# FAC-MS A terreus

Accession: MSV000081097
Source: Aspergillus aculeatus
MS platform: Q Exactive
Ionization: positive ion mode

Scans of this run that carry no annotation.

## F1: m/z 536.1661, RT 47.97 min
strong (>30%): 149.0451 281.0515 299.0620
medium (5-30%): 73.0476 91.0580 167.0557 221.0847 223.0640 239.0952 282.0519 300.0623 344.9765 359.0286 415.0375
weak (<5%): 345.9766

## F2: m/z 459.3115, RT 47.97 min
strong (>30%): 69.0707 83.0862 149.1327 191.1070 315.2323
medium (5-30%): 57.0708 81.0706 93.0705 95.0862 107.0860 109.1017 127.0757 135.1170 163.1483 173.0962 219.2110 245.1539 316.2351

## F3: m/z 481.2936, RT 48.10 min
strong (>30%): 355.2241 481.2934
medium (5-30%): 356.2271

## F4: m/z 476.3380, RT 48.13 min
strong (>30%): 149.1327 315.2320
medium (5-30%): 69.0707 83.0862 95.0861 107.0861 125.1328 163.1483 191.1069 219.2110 227.1431 231.1382 245.1540 316.2353
weak (<5%): 135.1171 145.1014 147.1170 199.1483

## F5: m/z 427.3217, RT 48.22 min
strong (>30%): 69.0707 267.1745
medium (5-30%): 57.0707 81.0706 83.0862 95.0861 107.0861 109.1016 135.1170 173.0962 191.1069 268.1777 283.1693 285.1849 321.2213 391.3001 409.3109
weak (<5%): 121.1014

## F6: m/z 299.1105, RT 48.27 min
strong (>30%): 257.2672 299.1105
medium (5-30%): 135.1171 150.0551 168.0657 256.2639 258.2702 282.1849
weak (<5%): 95.0861 211.0582

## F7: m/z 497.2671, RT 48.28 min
strong (>30%): 497.2672
medium (5-30%): 73.0047 92.8830 114.0706 116.0450 148.9911 149.1329 163.8734 202.7948 292.0280 297.9093 385.7444 386.6641 421.2435
weak (<5%): 59.0867 366.1541

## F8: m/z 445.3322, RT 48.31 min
strong (>30%): 69.0707
medium (5-30%): 57.0708 81.0705 83.0863 93.0705 95.0860 102.0920 107.0860 125.1328 133.1015 145.1014 147.1169 191.1068 193.1225 239.1796 285.1851 385.3108 409.3110

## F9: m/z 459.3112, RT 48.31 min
strong (>30%): 69.0707 149.1327 191.1068 315.2320
medium (5-30%): 81.0706 83.0862 93.0705 95.0862 107.0860 125.1328 135.1171 145.1013 147.1170 163.1483 219.2110 231.1383 245.1539 316.2355

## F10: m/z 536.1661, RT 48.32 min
strong (>30%): 149.0450 281.0514 299.0619
medium (5-30%): 73.0476 91.0580 167.0556 221.0845 223.0639 239.0952 282.0516 300.0624 344.9762 359.0282 415.0372
weak (<5%): 225.0432 345.9764

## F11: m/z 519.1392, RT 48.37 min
strong (>30%): 149.0450 281.0513 299.0620
medium (5-30%): 73.0476 91.0580 167.0556 221.0845 223.0638 225.0431 239.0953 282.0522 283.0308 300.0621 326.9664 344.9763 345.9766 359.0285

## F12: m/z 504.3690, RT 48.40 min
strong (>30%): 149.1328 315.2322
medium (5-30%): 69.0707 83.0863 95.0862 125.1328 163.1484 191.1070 219.2112 231.1383 245.1540 316.2356
weak (<5%): 147.1172 173.0964 227.1436

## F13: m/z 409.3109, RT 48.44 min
strong (>30%): 69.0707 83.0863 267.1746 285.1854 409.3113
medium (5-30%): 57.0708 81.0706 107.0861 121.1016 163.1486 173.0965 191.1069 227.1432 268.1805 284.1772 323.1283 335.1283 391.3006

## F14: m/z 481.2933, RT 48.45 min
strong (>30%): 355.2243 481.2936
medium (5-30%): 356.2276

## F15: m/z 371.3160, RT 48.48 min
strong (>30%): 57.0708 67.0551 69.0707 81.0706 83.0862 95.0862 97.1017 109.1016 121.1015 135.1170 149.1326
medium (5-30%): 71.0863 107.0861 123.1172 139.1118 163.1483 289.2894 335.2940

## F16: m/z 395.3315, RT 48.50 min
strong (>30%): 69.0707 83.0862
medium (5-30%): 57.0707 81.0705 109.1016 125.1330 157.1013 159.1171 196.0584 199.1483 211.1483 213.1638 251.1797 253.1954 269.1900 293.2273 377.3206 395.3317

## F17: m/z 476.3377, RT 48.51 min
strong (>30%): 149.1326 315.2319
medium (5-30%): 69.0707 83.0862 95.0861 125.1327 135.1170 147.1169 163.1481 173.0961 191.1068 219.2108 231.1383 245.1537 316.2354
weak (<5%): 81.0706 107.0860 121.1015

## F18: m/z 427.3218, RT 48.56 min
strong (>30%): 69.0707 267.1744 285.1851 409.3107
medium (5-30%): 57.0708 81.0706 83.0862 95.0861 107.0860 135.1170 163.1483 191.1067 227.1434 283.1691 284.1772 286.1884 391.2997 410.3138

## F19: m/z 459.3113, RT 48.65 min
strong (>30%): 69.0707 149.1327 191.1069 219.2111 315.2320
medium (5-30%): 81.0706 83.0863 93.0705 95.0862 107.0860 121.1016 125.1329 135.1171 147.1170 163.1483 231.1384 245.1539 316.2355

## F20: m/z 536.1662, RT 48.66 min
strong (>30%): 149.0450 281.0511 299.0618
medium (5-30%): 73.0476 91.0580 167.0555 221.0846 223.0638 239.0950 282.0513 300.0622 344.9763 359.0282 415.0373
weak (<5%): 225.0430 345.9761

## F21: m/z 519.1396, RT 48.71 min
strong (>30%): 149.0452 281.0516 299.0623
medium (5-30%): 73.0476 91.0581 167.0558 221.0850 225.0432 239.0955 282.0513 283.0312 300.0624 344.9764 345.9764 359.0287
weak (<5%): 59.0613 223.0639

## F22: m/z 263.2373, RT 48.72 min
strong (>30%): 67.0550 81.0706 95.0862 109.1017 245.2266 263.2372
medium (5-30%): 69.0707 93.0705 119.0859 121.1016 123.1171 133.1015 135.1170 147.1170 149.1326 161.1328 163.1483 175.1485

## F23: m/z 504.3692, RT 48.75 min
strong (>30%): 315.2320
medium (5-30%): 69.0707 83.0862 95.0861 125.1328 149.1327 191.1069 219.2110 231.1383 245.1539 316.2357 333.2424
weak (<5%): 81.0706 149.0453 163.1483 173.0964 227.1433

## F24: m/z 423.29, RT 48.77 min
strong (>30%): 69.0707 83.0863 281.1539 298.1565 299.1645 423.2907
medium (5-30%): 81.0706 95.0862 109.1018 121.1016 143.0706 149.0237 189.0910 225.1280 229.1228 243.1390 279.1381 405.2791

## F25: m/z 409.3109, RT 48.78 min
strong (>30%): 69.0707 83.0862 173.0963 265.1590 391.2998 409.3109
medium (5-30%): 81.0706 95.0861 109.1017 183.1171 209.1329 239.1433 247.1483 249.1640 267.1746 285.1851 323.1277 363.3047

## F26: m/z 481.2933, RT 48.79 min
strong (>30%): 355.2244 481.2936
medium (5-30%): 356.2275

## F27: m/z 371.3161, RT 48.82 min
strong (>30%): 57.0708 67.0551 69.0707 71.0863 81.0706 83.0863 95.0862 97.1018 109.1017 121.1016 123.1172 135.1170 149.1328 335.2946
medium (5-30%): 85.1019 107.0861 139.1119 163.1483

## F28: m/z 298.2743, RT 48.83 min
strong (>30%): 57.0708 95.0861 256.2637 257.2672
medium (5-30%): 67.0550 69.0707 71.0863 81.0707 83.0863 85.1018 89.0604 97.1018 109.1016 121.1015 135.1170 183.1381 257.2478 282.2797

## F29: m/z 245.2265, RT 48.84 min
strong (>30%): 245.2266
medium (5-30%): 81.0706 91.0549 95.0861 105.0704 107.0860 109.1015 119.0861 121.1014 123.1171 133.1014 135.1167 147.1169 149.1328 161.1325 163.1484 175.1483 189.1640

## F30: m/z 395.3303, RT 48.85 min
strong (>30%): 69.0707 83.0863
medium (5-30%): 57.0708 67.0551 81.0706 109.1017 125.1329 157.1014 185.1328 199.1484 211.1484 213.1641 251.1798 253.1954 269.1905 293.2267 377.3207 395.3317

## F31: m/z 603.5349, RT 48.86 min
strong (>30%): 67.0551 69.0706 81.0706 83.0862 95.0861 97.1017 109.1016 121.1015 135.1169 149.1326 173.1328 201.1275
medium (5-30%): 55.0551 93.0705 107.0860 111.1173 119.0857 123.1172

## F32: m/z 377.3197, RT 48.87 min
strong (>30%): 69.0707 83.0863 157.1015 159.1171 377.3206
medium (5-30%): 57.0708 81.0706 95.0862 109.1017 171.1171 183.1172 197.1328 199.1485 211.1485 251.1798 252.1877 253.1955 293.2266

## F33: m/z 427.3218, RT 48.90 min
strong (>30%): 69.0707 83.0863
medium (5-30%): 57.0708 81.0707 95.0862 107.0861 109.1017 121.1015 125.1329 135.1171 197.1329 199.1485 255.1749 267.1748 285.1853 381.3156 391.3001 409.3112

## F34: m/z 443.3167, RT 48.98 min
strong (>30%): 69.0707 81.0706 83.0862
medium (5-30%): 57.0708 95.0862 107.0861 109.1017 121.1017 133.1012 135.1171 149.1327 173.1330 189.0912 283.1697 407.2944 409.3111 425.3058 443.3159

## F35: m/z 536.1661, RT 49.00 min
strong (>30%): 149.0451 281.0514 299.0620
medium (5-30%): 73.0476 91.0580 167.0556 221.0846 223.0639 239.0952 282.0515 300.0622 344.9763 359.0284 415.0376
weak (<5%): 225.0433

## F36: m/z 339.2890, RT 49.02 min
strong (>30%): 67.0550 69.0707 71.0862 81.0706 83.0862 95.0861 97.1018 109.1017 121.1016 135.1171 257.2479 299.1098 339.2893
medium (5-30%): 57.0707 85.1018 93.0704 107.0859 149.1327

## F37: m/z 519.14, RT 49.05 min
strong (>30%): 149.0452 281.0515 299.0621
medium (5-30%): 73.0476 91.0581 167.0557 221.0849 223.0639 225.0432 239.0953 300.0624 344.9765 359.0284
weak (<5%): 282.0520 283.0305 345.9770

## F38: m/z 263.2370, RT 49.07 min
strong (>30%): 67.0550 81.0706 95.0861 109.1017 245.2266 263.2372
medium (5-30%): 83.0862 119.0860 121.1015 123.1171 133.1015 135.1171 147.1170 149.1325 161.1327 163.1481 175.1485 246.2298

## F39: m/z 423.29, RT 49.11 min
strong (>30%): 69.0707 83.0862 423.2901
medium (5-30%): 57.0708 81.0706 95.0861 107.0859 135.1169 149.0235 189.0912 229.1228 243.1381 253.1230 279.1383 281.1540 298.1561 299.1643 405.2792

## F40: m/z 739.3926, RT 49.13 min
strong (>30%): 338.1723
medium (5-30%): 138.0527 223.1096 339.1763 366.1676

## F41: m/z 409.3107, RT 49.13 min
strong (>30%): 69.0707 83.0862 265.1589 409.3110
medium (5-30%): 81.0706 95.0861 109.1017 171.0806 173.0963 197.1328 239.1433 247.1484 249.1639 267.1747 283.1699 285.1851 363.3045 391.2998

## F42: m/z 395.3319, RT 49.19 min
strong (>30%): 69.0706 83.0862
medium (5-30%): 57.0707 81.0705 95.0861 109.1016 125.1327 157.1013 185.1327 199.1483 211.1483 213.1639 251.1795 253.1952 269.1902 293.2264 377.3206 395.3315

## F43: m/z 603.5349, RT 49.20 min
strong (>30%): 67.0551 69.0707 81.0707 83.0863 95.0862 97.1019 109.1018 121.1017 135.1172 149.1330
medium (5-30%): 55.0552 79.0550 93.0706 107.0862 111.1175 123.1172 173.1330 201.1277

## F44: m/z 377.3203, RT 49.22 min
strong (>30%): 69.0707 83.0863 157.1014 159.1170 377.3206
medium (5-30%): 57.0708 81.0707 95.0862 109.1017 149.1328 171.1170 183.1172 197.1326 211.1484 251.1797 252.1881 253.1953 293.2266

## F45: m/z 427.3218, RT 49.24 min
strong (>30%): 69.0707 285.1852 409.3110
medium (5-30%): 81.0706 83.0863 93.0706 95.0862 107.0861 135.1171 163.1484 227.1433 245.1539 267.1746 284.1775 286.1887 339.2321 391.3001 410.3143

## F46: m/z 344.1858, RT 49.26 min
strong (>30%): 119.0859 173.1327 201.1276
medium (5-30%): 57.0708 69.0707 71.0863 81.0706 83.0862 85.1019 95.0861 97.1017 109.1016 121.1015 131.0858 135.1170 145.1013 149.1326 173.0964

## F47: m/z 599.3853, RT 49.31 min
strong (>30%): 149.1327 247.1443
medium (5-30%): 177.1276 248.1478 422.2571 423.2647
weak (<5%): 81.0706

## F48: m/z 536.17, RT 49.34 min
strong (>30%): 149.0452 281.0516 299.0622
medium (5-30%): 73.0476 91.0581 167.0558 221.0848 223.0641 239.0953 282.0518 300.0625 344.9765 345.9765 359.0285 415.0377
weak (<5%): 225.0434 341.0182 416.0383

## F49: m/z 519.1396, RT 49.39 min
strong (>30%): 149.0451 281.0514 299.0620
medium (5-30%): 73.0476 91.0580 167.0557 221.0846 223.0639 225.0430 239.0952 300.0623 344.9763 345.9762 359.0287
weak (<5%): 282.0520 283.0307 415.0376

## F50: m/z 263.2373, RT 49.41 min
strong (>30%): 67.0551 81.0706 95.0861 109.1017 121.1016 245.2268 263.2374
medium (5-30%): 107.0859 119.0859 123.1172 133.1014 135.1171 137.1330 147.1171 149.1326 161.1328 163.1482 175.1481

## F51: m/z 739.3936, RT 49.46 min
strong (>30%): 338.1724
medium (5-30%): 138.0527 223.1093 339.1764

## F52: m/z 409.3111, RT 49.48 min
strong (>30%): 69.0707 83.0863 267.1749 285.1855 391.3000 409.3114
medium (5-30%): 81.0707 95.0862 163.1482 173.0965 215.1436 227.1432 265.1596 283.1700 284.1777 323.1281 335.1280 363.3044

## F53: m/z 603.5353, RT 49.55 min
strong (>30%): 67.0551 69.0707 81.0707 83.0863 95.0862 97.1018 109.1018 121.1016 135.1171 201.1276
medium (5-30%): 55.0551 57.0708 93.0706 107.0861 111.1173 123.1173 149.1328 265.2532

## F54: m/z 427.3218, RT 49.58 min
strong (>30%): 69.0707 81.0706 83.0863 191.1069 227.1433 285.1853 391.3004 409.3112
medium (5-30%): 57.0708 95.0862 107.0861 163.1484 173.0965 267.1751 284.1771 286.1882 392.3036 410.3151

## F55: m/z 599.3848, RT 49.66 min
strong (>30%): 149.1327 247.1444
medium (5-30%): 177.1276 248.1478 422.2572 423.2651
weak (<5%): 81.0706 150.1360

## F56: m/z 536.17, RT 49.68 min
strong (>30%): 149.0451 281.0514 299.0620
medium (5-30%): 73.0476 91.0580 167.0557 221.0845 223.0639 239.0953 282.0517 300.0622 344.9763 345.9764 359.0284 415.0376
weak (<5%): 225.0432 341.0177

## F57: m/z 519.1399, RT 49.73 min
strong (>30%): 149.0452 281.0515 299.0621
medium (5-30%): 73.0476 91.0581 167.0557 221.0847 223.0640 225.0432 239.0953 282.0517 283.0310 300.0627 344.9765 359.0283
weak (<5%): 345.9767

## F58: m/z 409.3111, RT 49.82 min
strong (>30%): 69.0707 83.0863 191.1069 267.1749 391.3000 409.3112
medium (5-30%): 81.0707 107.0861 109.1018 135.1172 147.1169 173.0964 233.1906 265.1590 285.1850 323.1277 335.1272 391.1912

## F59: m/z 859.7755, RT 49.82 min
strong (>30%): 67.0551 81.0706 83.0863 95.0861 97.1017 109.1016 121.1014 135.1170 265.2529 577.5193
medium (5-30%): 69.0707 71.0863 73.0052 111.1172 123.1172 456.2830 603.5371 811.1827

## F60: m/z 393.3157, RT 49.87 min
strong (>30%): 69.0707 249.1641 250.1717 251.1797 375.3047
medium (5-30%): 57.0708 81.0706 83.0863 95.0861 157.1014 175.1122 195.1173 209.1329 211.1485 223.1487 235.1489 267.1748 376.3085

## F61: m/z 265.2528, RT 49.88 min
strong (>30%): 81.0705 83.0862 95.0861 97.1017 109.1015 121.1014 135.1170 247.2427 265.2528
medium (5-30%): 57.0708 67.0550 69.0707 93.0706 97.0654 107.0860 111.1172 123.1172 149.1328

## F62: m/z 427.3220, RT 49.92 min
strong (>30%): 69.0707 81.0706
medium (5-30%): 57.0708 83.0863 95.0862 107.0860 109.1017 119.0860 123.1173 173.0964 177.1277 191.1069 227.1432 267.1746 285.1852 391.3005 409.3112 410.3134

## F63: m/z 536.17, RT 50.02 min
strong (>30%): 149.0451 281.0514 299.0620
medium (5-30%): 73.0476 91.0580 167.0557 221.0846 223.0639 239.0952 282.0516 300.0621 344.9762 359.0283 415.0377
weak (<5%): 341.0179 345.9764

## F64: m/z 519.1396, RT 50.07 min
strong (>30%): 149.0451 167.0556 281.0513 299.0620
medium (5-30%): 73.0476 91.0580 221.0847 223.0638 225.0432 239.0953 282.0515 283.0309 300.0624 344.9763 345.9760 359.0284
weak (<5%): 415.0377

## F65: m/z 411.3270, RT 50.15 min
strong (>30%): 69.0707
medium (5-30%): 57.0708 81.0706 83.0863 93.0705 95.0861 107.0860 109.1016 131.0858 145.1014 147.1169 157.1013 249.1645 251.1798 269.1904 375.3047 393.3156 411.3262

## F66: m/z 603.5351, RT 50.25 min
strong (>30%): 67.0551 69.0707 81.0707 83.0863 95.0862 97.1018 109.1018 121.1017 135.1171 149.1328 201.1279
medium (5-30%): 55.0551 93.0704 107.0859 123.1173 173.1327 265.2527 292.0254

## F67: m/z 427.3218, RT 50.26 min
strong (>30%): 69.0707 81.0706
medium (5-30%): 57.0708 83.0862 95.0861 105.0704 107.0860 109.1016 121.1016 133.0649 147.1169 159.1170 161.1329 191.1069 267.1750 285.1852 381.3156 409.3105

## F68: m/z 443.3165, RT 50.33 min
strong (>30%): 69.0706 83.0862 187.0755 283.1694
medium (5-30%): 57.0707 81.0705 95.0862 107.0860 109.1017 121.1014 123.1172 125.1328 175.0755 189.0912 227.1070 241.1224 281.1536 407.2952

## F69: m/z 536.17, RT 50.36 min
strong (>30%): 149.0451 281.0515 299.0620
medium (5-30%): 73.0476 91.0580 167.0557 221.0847 223.0640 239.0954 282.0515 300.0623 344.9763 359.0283 415.0377
weak (<5%): 345.9764

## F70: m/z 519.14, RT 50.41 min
strong (>30%): 149.0451 281.0514 299.0620
medium (5-30%): 73.0476 91.0580 167.0557 221.0847 223.0640 225.0430 239.0953 282.0516 283.0305 300.0623 344.9763 345.9763 359.0283

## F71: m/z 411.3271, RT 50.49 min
strong (>30%): 69.0708 83.0863
medium (5-30%): 57.0709 81.0707 95.0862 107.0861 109.1018 145.1016 157.1015 159.1172 199.1486 213.1643 241.1955 251.1798 269.1905 283.2428 393.3154 411.3269

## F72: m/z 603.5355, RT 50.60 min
strong (>30%): 67.0551 69.0707 81.0707 83.0863 95.0862 97.1018 109.1017 121.1016 135.1171 149.1328 201.1279
medium (5-30%): 55.0551 93.0706 107.0861 111.1174 123.1171 173.1329 265.2525

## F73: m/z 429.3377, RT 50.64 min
strong (>30%): 69.0707 83.0863
medium (5-30%): 57.0708 81.0707 86.0972 95.0862 107.0860 109.1018 125.1329 145.1014 147.1171 149.1330 175.1121 191.1070 241.1956 251.1796 393.3156 411.3267

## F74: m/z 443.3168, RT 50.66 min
strong (>30%): 69.0707 83.0863 283.1696
medium (5-30%): 57.0708 81.0707 95.0862 107.0861 109.1017 123.1174 125.1331 149.1330 175.0757 177.0914 187.0756 189.0913 227.1070 281.1541 407.2946
